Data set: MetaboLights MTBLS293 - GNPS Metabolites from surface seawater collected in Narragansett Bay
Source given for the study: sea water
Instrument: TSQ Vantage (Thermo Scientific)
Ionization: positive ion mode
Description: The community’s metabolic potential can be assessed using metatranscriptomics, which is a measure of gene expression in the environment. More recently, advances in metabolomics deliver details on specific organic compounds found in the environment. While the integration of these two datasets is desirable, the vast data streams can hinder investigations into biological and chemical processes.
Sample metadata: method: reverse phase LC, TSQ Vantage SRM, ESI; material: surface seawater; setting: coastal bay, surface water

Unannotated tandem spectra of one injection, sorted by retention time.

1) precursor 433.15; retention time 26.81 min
top (over 60%): 392.1859; 414.2826; 415.2810 | high (25 to 60%): 365.0115; 373.2130; 391.2100; 404.3045; 409.0397 | mid (5 to 25%): 181.0453; 204.9739; 217.8694; 266.3163; 293.0898; 330.9676; 347.1797; 361.1330; 363.2363; 369.1673; 375.3215; 387.2219; 389.1765; 396.8035

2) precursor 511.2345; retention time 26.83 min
top (over 60%): 333.2113; 429.0752; 453.4979; 492.5460; 493.2441 | high (25 to 60%): 239.1774; 283.0802; 337.2572; 365.3954; 410.9240; 430.1420; 443.3590; 465.0408 | mid (5 to 25%): 312.9234; 367.1561; 369.2891; 448.2946; 466.3202; 467.2673; 469.3474; 474.9038; 487.4074

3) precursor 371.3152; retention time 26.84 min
top (over 60%): 128.9120; 258.9648 | high (25 to 60%): 146.9444; 240.7621; 329.0901 | mid (5 to 25%): 110.9473; 290.2931; 303.0475; 328.0987; 329.8911; 353.3163; 354.2639 | low (up to 5%): 201.8015; 247.0784; 255.1341; 268.2670; 275.2291; 293.2328; 315.2664; 315.8088; 354.9895; 356.4426

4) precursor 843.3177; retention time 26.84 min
top (over 60%): 433.1470 | mid (5 to 25%): 473.4516; 760.5005 | low (up to 5%): 341.1510; 367.1876; 395.2658; 512.7253; 604.2257; 605.1194; 649.2899; 656.4128; 706.6161; 722.5621; 737.0181; 746.7988; 761.7545; 781.7204; 782.5710; 783.1631; 796.8240; 807.2543; 811.8492

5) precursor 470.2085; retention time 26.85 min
top (over 60%): 411.1057 | mid (5 to 25%): 453.2233 | low (up to 5%): 205.2348; 246.1150; 323.3228; 327.1673; 335.0916; 369.2385; 383.2516; 401.6870; 402.2139; 409.2301; 412.9740; 423.3038; 425.2513; 426.3485; 428.2916; 434.0889; 435.8937; 450.9017; 451.4119; 452.2309

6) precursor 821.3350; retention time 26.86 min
top (over 60%): 411.0765; 761.2997 | high (25 to 60%): 327.1118; 369.1761 | mid (5 to 25%): 701.4420; 739.3101; 752.6752; 802.3412; 803.0352 | low (up to 5%): 355.0748; 395.4067; 521.5603; 522.3131; 564.3907; 600.3428; 672.7197; 676.3459; 684.4828; 700.7698; 711.3885; 765.1950; 775.1701

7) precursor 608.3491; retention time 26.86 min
top (over 60%): 198.1672 | high (25 to 60%): 411.2868; 547.3313 | mid (5 to 25%): 487.2173; 526.4254; 548.4014; 549.3054; 562.2845; 577.2045; 590.2084; 591.0776 | low (up to 5%): 243.2312; 283.9831; 365.2245; 367.4118; 369.1660; 427.8638; 433.4066; 435.2345; 573.3217; 580.5571; 589.4475

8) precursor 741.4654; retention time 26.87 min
top (over 60%): 371.2537; 375.0435; 631.9236; 656.4700; 658.4869; 696.2660 | high (25 to 60%): 329.1950; 335.2992; 389.1511; 441.3976; 460.0695; 536.9766; 622.4492; 624.4427; 645.0445; 655.0651; 672.7424; 681.4057; 685.1528; 723.2273 | mid (5 to 25%): 479.1273; 682.6215

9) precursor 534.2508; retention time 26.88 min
top (over 60%): 411.0384 | high (25 to 60%): 371.9945; 390.2323; 431.3956; 490.8674; 492.3612; 515.4417; 516.3443 | mid (5 to 25%): 299.2006; 318.9913; 362.2758; 365.1700; 383.1463; 421.3307; 422.2256; 469.4195; 473.4222; 475.6959; 503.5065; 512.2442; 516.9031; 517.5018

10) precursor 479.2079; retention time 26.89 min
top (over 60%): 396.2761; 410.8936; 461.2444 | high (25 to 60%): 339.2555; 343.2937; 367.1381; 420.7669; 437.9358; 460.1788; 462.3892 | mid (5 to 25%): 192.8403; 221.2756; 301.0403; 311.2867; 341.3495; 352.8892; 397.4234; 433.5241; 434.1956; 435.4891; 441.5014; 461.7724

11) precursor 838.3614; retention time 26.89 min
top (over 60%): 777.5475; 778.5110 | high (25 to 60%): 583.2950 | mid (5 to 25%): 353.1773; 384.4319; 430.7683; 470.4288; 475.1357; 501.2670; 507.3977; 555.1850; 566.3749; 581.3824; 585.2758; 612.4977; 677.4928; 684.3594; 714.9048; 717.5234; 772.4272; 780.5074; 819.5851

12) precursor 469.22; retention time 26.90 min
top (over 60%): 450.3822; 451.3373 | high (25 to 60%): 301.8051; 371.2940; 386.3956; 427.2267 | mid (5 to 25%): 202.1996; 209.1114; 239.1596; 300.1253; 325.3373; 326.0450; 335.3088; 364.2314; 387.6672; 395.3894; 400.8900; 411.0770; 417.4325; 421.2447; 426.2116; 441.2464

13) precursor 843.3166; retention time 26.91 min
top (over 60%): 433.1388 | high (25 to 60%): 434.0274 | mid (5 to 25%): 475.3126; 660.3070 | low (up to 5%): 253.0367; 319.2812; 421.8645; 481.3057; 491.3661; 509.4669; 513.7535; 517.0325; 545.5045; 665.2783; 686.7770; 707.0751; 708.5823; 717.1946; 732.7378; 762.3590; 767.4023; 825.5312

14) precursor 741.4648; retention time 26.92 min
top (over 60%): 682.2433; 725.6544 | high (25 to 60%): 394.4476; 428.2253; 479.4835; 505.4190; 586.5324; 601.5524; 605.7634; 623.7116; 642.3226; 654.1494; 724.4807 | mid (5 to 25%): 361.2922; 378.2105; 389.2835; 522.2061; 573.0856; 665.1243; 680.4555; 689.2773; 698.9565

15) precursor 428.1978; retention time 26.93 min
top (over 60%): 412.0760 | mid (5 to 25%): 411.2415 | low (up to 5%): 176.8271; 263.2429; 270.1514; 290.2130; 293.1151; 302.0968; 346.3679; 347.4191; 356.3988; 358.0985; 361.1789; 371.2719; 382.9576; 385.4377; 386.9793; 387.6678; 388.2274; 396.4084; 401.4417; 410.0001

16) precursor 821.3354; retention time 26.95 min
top (over 60%): 761.4431; 762.4940 | high (25 to 60%): 412.2194 | mid (5 to 25%): 327.1511; 328.2325; 411.2260; 565.3705; 567.3096; 641.5279; 642.0612; 645.4754; 692.2639; 701.5350; 717.4053; 763.3774; 775.6027; 777.3171; 785.9360; 786.4503; 804.3414 | low (up to 5%): 704.4760; 753.3682

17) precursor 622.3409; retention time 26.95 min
top (over 60%): 211.9951 | high (25 to 60%): 370.3447; 385.3157; 501.2780; 604.3616 | mid (5 to 25%): 271.1319; 319.0370; 371.0551; 379.3548; 381.2749; 386.3827; 483.2425; 487.2037; 504.3362; 540.5685; 554.1985; 561.3038; 562.3927; 563.0094; 573.3141; 576.2636; 586.3575

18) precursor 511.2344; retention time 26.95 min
top (over 60%): 430.2815; 494.3617 | high (25 to 60%): 316.2209; 332.9002; 429.1606; 444.4178; 453.5502; 466.5029; 495.1791; 498.3245 | mid (5 to 25%): 309.2159; 326.9907; 331.9795; 354.3308; 366.1743; 376.2647; 399.9952; 441.1570; 449.3491; 465.1580; 469.2344; 493.2899

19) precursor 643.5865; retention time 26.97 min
top (over 60%): 598.5621; 625.7369 | high (25 to 60%): 331.2033; 370.2400; 421.3318; 481.2244; 509.1603; 517.1410; 529.8163; 539.1569; 544.3943; 552.0917; 565.1412; 575.0811; 583.2996; 609.4266; 611.1899 | mid (5 to 25%): 341.0893; 357.3688; 525.4169; 560.3632; 615.5696

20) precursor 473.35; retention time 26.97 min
top (over 60%): 413.2585; 431.1983 | mid (5 to 25%): 295.1416; 455.4138 | low (up to 5%): 135.0630; 275.0891; 309.2154; 331.1925; 343.2727; 367.1067; 368.3615; 376.2146; 390.2805; 392.1778; 426.8673; 428.0976; 430.2925; 444.3999; 446.4431; 453.8194; 456.2419; 457.8937

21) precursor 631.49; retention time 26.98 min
top (over 60%): 319.2218 | high (25 to 60%): 375.2065; 613.3954 | mid (5 to 25%): 348.3888; 353.0306; 443.1598; 448.3352; 453.2926; 454.3657; 465.3523; 503.2705; 522.4501; 525.3063; 531.1604; 541.0886; 548.5668; 571.4197; 572.7571; 603.4484; 604.5170; 613.9005; 614.4988

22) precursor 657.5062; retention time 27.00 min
top (over 60%): 319.1939 | high (25 to 60%): 375.4201; 521.2635; 611.2736; 639.3473 | mid (5 to 25%): 286.0125; 320.7392; 345.4099; 377.3206; 429.1718; 459.0906; 495.3309; 520.6709; 539.1808; 550.9510; 570.2609; 570.9407; 575.1714; 598.2786; 621.3988; 628.5636; 640.2987

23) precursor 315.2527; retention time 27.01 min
top (over 60%): 241.0426 | mid (5 to 25%): 185.0236; 259.0187 | low (up to 5%): 297.2054

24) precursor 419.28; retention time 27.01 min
top (over 60%): 293.1424 | high (25 to 60%): 401.1561 | mid (5 to 25%): 155.0729; 170.9796; 199.0385; 247.1341; 250.1244; 279.1408; 288.7132; 292.0888; 294.3461; 318.7428; 334.2614; 338.3409; 359.1327; 361.2359; 374.4037; 377.7832; 387.0141; 390.1325; 400.4041; 402.0308

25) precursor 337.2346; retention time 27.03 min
top (over 60%): 295.2038; 319.2421 | high (25 to 60%): 163.0551; 191.1521; 227.1369; 256.2878; 263.2800; 283.1617; 287.2380; 296.1760; 300.9540; 309.1957 | mid (5 to 25%): 145.1816; 149.1420; 189.0112; 217.2749; 218.9822; 267.2331; 278.1272; 303.1038; 309.8942; 317.2430

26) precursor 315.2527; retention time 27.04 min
top (over 60%): 242.1354 | high (25 to 60%): 241.0809 | mid (5 to 25%): 185.0298; 186.0197; 260.0497 | low (up to 5%): 259.0029

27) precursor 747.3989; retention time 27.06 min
top (over 60%): 337.3273 | high (25 to 60%): 687.4421 | mid (5 to 25%): 315.2458; 316.9063; 322.1424; 396.9718; 402.4277; 433.3008; 454.9284; 525.3093; 535.1749; 544.8464; 573.6925; 615.7430; 630.8948; 633.6647; 653.2684; 730.4164 | low (up to 5%): 618.8248; 621.5150; 670.1705; 686.5861

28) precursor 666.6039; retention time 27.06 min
top (over 60%): 606.4703 | high (25 to 60%): 598.6567; 607.1639; 617.4387; 621.2759; 648.2543; 649.6442 | mid (5 to 25%): 363.1375; 395.1396; 442.1815; 492.5272; 502.2534; 527.5424; 529.7419; 530.3502; 540.4382; 541.2238; 584.5605; 607.7213; 611.2419; 620.3454; 625.2310

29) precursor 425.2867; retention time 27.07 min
top (over 60%): 407.2730 | high (25 to 60%): 357.0591 | mid (5 to 25%): 210.9925; 242.1777; 247.2507; 273.1544; 284.1780; 318.1053; 318.9057; 325.3904; 335.2433; 344.4201; 345.3449; 355.2504; 369.3831; 378.9077; 381.2691; 383.2318; 384.4306; 405.9997; 408.1951; 410.0546

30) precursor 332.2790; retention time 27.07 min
top (over 60%): 315.2094 | mid (5 to 25%): 250.1419; 287.2094; 314.0605 | low (up to 5%): 120.9855; 167.1775; 182.0021; 196.0996; 200.0990; 202.0208; 208.2633; 219.0324; 224.2598; 269.9675; 273.1142; 276.2204; 286.0868; 289.0919; 290.0657; 290.9715; 303.2753; 317.2412

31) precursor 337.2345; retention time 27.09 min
top (over 60%): 256.1927 | mid (5 to 25%): 281.3402; 321.2585 | low (up to 5%): 174.9632; 176.9849; 180.1568; 203.1820; 217.1423; 226.1413; 241.0855; 250.8041; 255.0972; 262.9947; 267.1314; 268.3227; 282.1714; 283.3242; 295.3116; 303.2270; 311.2803; 317.6696; 324.3490

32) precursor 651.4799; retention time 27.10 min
top (over 60%): 337.3431 | high (25 to 60%): 531.1700; 591.1277 | mid (5 to 25%): 329.2029; 411.3990; 446.8246; 447.3815; 456.8452; 491.5192; 511.2408; 514.6818; 515.8976; 524.9279; 541.1998; 551.6686; 584.2693; 592.2929; 610.1572; 619.3810; 633.2513; 633.9982 | low (up to 5%): 527.0869

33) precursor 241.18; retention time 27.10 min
top (over 60%): 185.0073 | mid (5 to 25%): 167.0661; 203.0102; 223.0820 | low (up to 5%): 138.9712; 148.9367; 151.0166; 199.2167; 213.0876

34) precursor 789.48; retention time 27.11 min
top (over 60%): 563.4006 | mid (5 to 25%): 491.0121; 493.3445; 551.1166; 579.1284; 614.5243; 635.0226; 707.5096; 729.6497 | low (up to 5%): 305.3632; 379.3269; 437.3436; 472.3275; 532.2050; 533.4307; 547.6342; 561.3423; 616.7899; 712.2467; 728.2402; 742.7551; 771.5909

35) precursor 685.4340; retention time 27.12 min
top (over 60%): 603.4096; 617.4000; 667.2915 | high (25 to 60%): 361.0726; 401.0501; 429.9665; 509.2281; 548.8201; 556.6271; 558.4255; 602.4084; 606.8477; 641.2411 | mid (5 to 25%): 370.8033; 480.9724; 493.4630; 540.3228; 555.1363; 568.9130; 599.3323; 629.6705; 646.9893

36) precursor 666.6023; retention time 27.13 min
top (over 60%): 607.3389 | high (25 to 60%): 608.2523; 649.0310; 649.7617 | mid (5 to 25%): 283.2682; 285.2005; 353.1716; 375.0434; 487.2495; 508.1956; 508.9463; 525.1472; 530.7166; 541.4368; 548.2701; 585.1229; 604.1391; 609.1893; 618.5194; 621.8793; 624.4805; 634.8699

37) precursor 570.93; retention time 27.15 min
top (over 60%): 316.8642 | mid (5 to 25%): 513.4785; 552.2976; 553.3588 | low (up to 5%): 307.3675; 340.3167; 373.3034; 419.4301; 435.0307; 447.4641; 455.0550; 459.1957; 464.3577; 486.2935; 488.2004; 512.8917; 524.1572; 525.1216; 535.1298; 539.2338; 547.0792; 570.9343

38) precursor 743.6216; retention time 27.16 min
top (over 60%): 725.2386 | high (25 to 60%): 375.3074; 381.2336; 385.1538; 476.5090; 521.3350; 533.3383; 601.0229; 609.5748; 684.2796 | mid (5 to 25%): 263.1361; 429.4492; 462.4474; 469.2292; 470.5372; 489.2068; 575.3716; 618.4130; 640.3085; 671.1845; 682.6694; 697.3316

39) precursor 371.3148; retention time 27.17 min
top (over 60%): 258.8535 | high (25 to 60%): 128.9173; 146.9041; 240.8032 | mid (5 to 25%): 110.8916; 311.1061; 313.2122; 329.1680; 329.9702; 353.1881; 355.1482 | low (up to 5%): 175.0153; 182.9994; 220.1783; 227.1980; 232.2129; 239.9571; 327.8729; 328.3784; 350.1822; 354.0767; 361.9765

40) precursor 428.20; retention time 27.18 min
top (over 60%): 411.0736 | mid (5 to 25%): 269.0017; 301.3050; 315.3040; 369.2551; 409.1413 | low (up to 5%): 128.9868; 167.1040; 258.7405; 286.2074; 286.9746; 287.9430; 302.0375; 329.2476; 342.7317; 346.2133; 362.3452; 366.7702; 384.3601; 386.1455; 399.9907; 410.1330

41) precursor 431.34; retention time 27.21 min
top (over 60%): 413.3056 | mid (5 to 25%): 226.8318; 362.6907; 389.3367; 414.0452 | low (up to 5%): 201.1012; 216.1787; 294.7407; 305.1566; 308.7320; 311.2243; 315.2225; 349.1068; 350.3868; 359.1055; 371.3980; 373.2248; 385.0869; 386.1177; 388.0801; 390.0241; 409.9149

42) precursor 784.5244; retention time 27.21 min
top (over 60%): 313.2827; 523.4791 | high (25 to 60%): 539.1333 | mid (5 to 25%): 282.9880; 285.1913; 483.2949; 502.1115; 503.4006; 510.2731; 511.4062; 541.3771; 647.4228; 648.2330; 664.3353; 667.9736; 707.3205; 717.0125; 721.8069; 726.5458; 749.2014; 766.5618; 767.3933

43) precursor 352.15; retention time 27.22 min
top (over 60%): 270.3044; 310.9196 | high (25 to 60%): 308.1419; 310.2499; 334.2030; 335.2484; 337.3965 | mid (5 to 25%): 198.2416; 212.0874; 213.9541; 231.2196; 240.0065; 243.0821; 294.3500; 305.2660; 306.1497; 309.2631; 324.2582; 333.2285; 336.1288; 338.3467; 342.8190

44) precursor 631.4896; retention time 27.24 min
top (over 60%): 280.2198; 319.2748; 597.1798; 614.5962 | high (25 to 60%): 308.3654; 320.1747; 353.2851; 375.3115; 376.3226; 546.4271; 573.5394 | mid (5 to 25%): 254.0697; 292.1646; 343.1220; 465.4413; 468.1846; 494.1348; 506.8468; 563.9888; 589.3667; 596.2689; 605.3304

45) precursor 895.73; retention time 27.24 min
top (over 60%): 835.3500 | mid (5 to 25%): 314.9776; 383.1825; 453.3284; 469.3969; 595.3904; 620.6323; 624.1583; 639.8099; 679.5543; 718.4528; 727.9204; 775.4025; 777.0547; 813.1185; 825.2263; 831.5121; 837.5595; 849.4479; 877.4323 | low (up to 5%): 829.4440

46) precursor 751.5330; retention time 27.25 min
top (over 60%): 495.3589; 691.4894 | high (25 to 60%): 469.2351; 497.3177 | mid (5 to 25%): 503.3905; 523.2603; 614.6591; 631.3482; 666.2986; 682.6801; 683.7438; 705.0930; 733.3180 | low (up to 5%): 377.2998; 397.0880; 473.3213; 589.6832; 590.7355; 674.1160; 692.5066; 712.8945; 716.2486

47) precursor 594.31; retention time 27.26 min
top (over 60%): 533.2403; 576.9983 | high (25 to 60%): 489.2225; 509.2325; 512.4378; 520.3010; 575.2241; 576.3030 | mid (5 to 25%): 271.2241; 275.8951; 356.2140; 393.2082; 428.3097; 431.0936; 463.2494; 474.0337; 511.3431; 531.1266; 534.1751; 535.0382; 548.2432; 566.2573

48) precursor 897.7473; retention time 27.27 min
top (over 60%): 641.5571 | high (25 to 60%): 613.4489; 615.5241 | mid (5 to 25%): 261.2321; 319.2396; 321.1472; 558.6393; 599.7026; 616.4842; 626.7697; 640.5087; 643.0954; 650.5610; 696.7861; 828.6382; 829.9623; 830.5643; 838.6468; 840.5114; 854.4653; 880.3228 | low (up to 5%): 642.2759

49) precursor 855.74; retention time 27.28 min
top (over 60%): 442.6768; 501.8953; 559.5062; 567.3575; 582.7698; 718.6182; 719.1289; 837.5566 | high (25 to 60%): 446.9318; 504.1566; 561.0879; 599.4265; 649.6363; 701.3884; 711.3494; 754.7451; 755.7957; 787.4689; 795.7015; 809.3497; 810.6831; 837.0554

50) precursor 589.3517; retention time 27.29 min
top (over 60%): 571.3621 | high (25 to 60%): 411.2664; 452.7166; 506.5662; 520.5245; 529.3978; 547.2183 | mid (5 to 25%): 389.0163; 394.3355; 409.2877; 426.1173; 428.4029; 508.5254; 521.7884; 543.4001; 544.3068; 545.3589; 551.2336; 561.4401; 570.0590; 572.3839; 574.5538

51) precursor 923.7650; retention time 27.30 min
top (over 60%): 863.4489 | high (25 to 60%): 803.3243 | mid (5 to 25%): 320.2839; 385.2632; 403.2542; 423.0027; 546.7170; 607.2917; 609.1390; 627.2620; 627.7635; 631.3682; 638.5628; 640.8013; 641.3217; 641.8275; 649.6439; 650.6135; 651.3364; 743.4288; 749.2361; 880.1989

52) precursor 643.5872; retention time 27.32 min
top (over 60%): 506.8007; 625.3278 | high (25 to 60%): 355.1985; 494.2884 | mid (5 to 25%): 207.0699; 313.2535; 377.1349; 405.0689; 427.8240; 476.0573; 479.8950; 481.4496; 483.6754; 484.4218; 521.2994; 561.0914; 575.1158; 575.9268; 585.3911; 588.4159; 624.6963; 626.3712

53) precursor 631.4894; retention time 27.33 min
top (over 60%): 319.1952 | high (25 to 60%): 375.2034 | mid (5 to 25%): 253.1856; 312.0488; 343.0641; 406.4454; 494.6613; 503.4026; 544.5638; 562.8369; 571.1829; 573.5139; 586.9948; 613.2772 | low (up to 5%): 311.1257; 357.1669; 401.2214; 483.3265; 496.4259; 512.5032; 602.5236; 614.4466

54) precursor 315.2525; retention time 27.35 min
top (over 60%): 241.0499 | mid (5 to 25%): 185.0549; 258.9886 | low (up to 5%): 287.1513; 297.1382

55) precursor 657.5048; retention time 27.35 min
top (over 60%): 319.2554; 599.2592 | high (25 to 60%): 375.2447; 639.1722 | mid (5 to 25%): 376.1256; 386.1654; 452.9130; 463.1373; 516.8185; 519.3879; 523.6157; 526.8184; 557.2289; 572.3818; 575.3375; 583.4290; 587.5169; 588.8955; 589.8314; 611.3109; 627.9007; 629.0965

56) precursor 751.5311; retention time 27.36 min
top (over 60%): 495.2547; 496.3971; 498.4487 | high (25 to 60%): 469.2249; 470.3003; 497.4133; 692.4804 | mid (5 to 25%): 523.4658; 524.3814; 601.2600; 616.1983; 675.8250; 684.4547; 691.2132; 701.9443; 707.1376; 734.3569 | low (up to 5%): 549.2402; 589.4162; 614.6666; 693.5306; 735.0080

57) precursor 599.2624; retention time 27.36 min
top (over 60%): 311.0363 | high (25 to 60%): 312.1149 | mid (5 to 25%): 431.1003; 465.3028; 531.8364; 556.7986; 581.4061; 582.5316 | low (up to 5%): 313.2176; 355.1293; 369.2280; 432.1533; 439.1515; 518.3018; 539.3545; 540.9532; 542.4114; 543.1132; 550.2429; 555.6109; 564.4207; 571.4822

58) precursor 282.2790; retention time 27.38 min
top (over 60%): 247.1935; 265.1825 | mid (5 to 25%): 135.0619; 142.0629; 149.0210; 163.1047; 165.0948; 177.1430; 198.1652; 212.2153 | low (up to 5%): 94.9891; 96.8915; 110.9566; 134.0399; 137.0451; 150.9933; 152.9740; 156.0664; 170.0766; 184.2295; 191.2064; 240.0638

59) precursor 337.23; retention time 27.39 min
top (over 60%): 337.2274 | high (25 to 60%): 295.0571; 319.1066; 323.2177 | mid (5 to 25%): 184.9931; 185.9584; 186.8857; 196.1969; 203.1243; 214.2684; 217.1846; 219.0897; 240.2214; 245.1198; 253.1704; 263.2474; 278.0167; 279.1595; 285.1936; 293.2240; 310.1489; 322.1068

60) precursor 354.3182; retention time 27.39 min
top (over 60%): 313.2290; 314.1399 | high (25 to 60%): 331.0879; 332.0739 | mid (5 to 25%): 295.2141; 296.1849; 312.7147 | low (up to 5%): 110.9550; 125.1405; 167.1727; 218.8957; 223.0259; 226.9945; 273.0931; 286.8804; 299.2693; 300.2698; 311.1342; 319.7030; 336.3677; 337.0155; 338.1213

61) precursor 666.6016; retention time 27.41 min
top (over 60%): 607.3776 | high (25 to 60%): 598.9465; 606.4380; 608.6332; 622.7473; 631.1169; 648.3899 | mid (5 to 25%): 212.2428; 302.1197; 451.4795; 454.4066; 463.3176; 471.3895; 547.4542; 554.1005; 594.2578; 603.2310; 608.0297; 630.1006; 638.3182; 644.6678; 649.0703

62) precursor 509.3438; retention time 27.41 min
top (over 60%): 197.0500; 491.2674 | high (25 to 60%): 252.9405; 313.3853; 441.0915 | mid (5 to 25%): 213.1406; 293.1353; 339.3245; 348.0936; 393.4290; 397.2371; 420.4443; 426.3155; 427.3766; 428.3262; 449.3271; 451.0890; 464.0117; 473.4864; 474.1519; 490.0936; 492.2004

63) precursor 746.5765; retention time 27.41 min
top (over 60%): 687.2340; 711.1791 | high (25 to 60%): 312.3207; 468.4698; 491.5123; 533.2836; 627.5348; 699.2402; 700.8176; 703.4075; 719.3847 | mid (5 to 25%): 269.2654; 314.3273; 423.3416; 569.1370; 610.4205; 618.7292; 635.3403; 669.4562; 679.5834; 720.4562; 730.1367
